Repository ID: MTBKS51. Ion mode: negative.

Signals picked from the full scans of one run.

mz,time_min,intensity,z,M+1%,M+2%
195.806,17.22,1.3e1,-,-,-
150.892,17.22,1.2e1,-,-,-
137.894,17.23,1.9e1,-,-,-
132.863,17.23,1.4e1,-,-,-
723.559,17.23,1.3e1,-,-,-
668.490,17.23,1.0e1,-,-,-
152.885,17.23,9.1e0,-,-,-
831.629,17.23,4.7e0,-,-,-
216.850,17.23,1.3e1,-,-,-
715.169,17.23,1.3e1,-,-,-
805.603,17.24,2.7e1,-,-,-
178.841,17.24,1.6e1,-,-,-
718.943,17.24,9.7e0,-,-,-
480.345,17.25,3.2e1,-,-,-
671.510,17.25,2.9e1,-,-,-
473.269,17.25,2.0e1,-,-,-
114.930,17.25,1.4e1,-,-,-
714.169,17.25,1.2e1,-,-,-
947.206,17.25,9.1e0,-,-,-
708.509,17.25,8.1e0,-,-,-
395.225,17.26,6.1e0,-,-,-
691.512,17.27,3.2e1,-,-,-
236.812,17.27,2.9e1,-,-,-
219.819,17.27,1.3e1,-,-,-
183.855,17.27,7.1e0,-,-,-
381.235,17.27,7.1e0,-,-,-
439.360,17.28,7.1e0,-,-,-
495.326,17.28,2.3e1,-,-,-
102.931,17.28,1.3e1,-,-,-
497.324,17.28,1.0e1,-,-,-
805.588,17.29,2.0e1,-,-,-
499.365,17.29,7.1e0,-,-,-
145.919,17.30,1.3e1,-,-,-
142.923,17.31,8.3e0,-,-,-
232.824,17.31,7.1e0,-,-,-
925.199,17.32,3.7e1,-,-,-
407.259,17.32,2.3e1,-,-,-
698.485,17.33,2.0e1,-,-,-
683.496,17.34,4.1e1,-,-,-
479.341,17.34,2.3e1,-,-,-
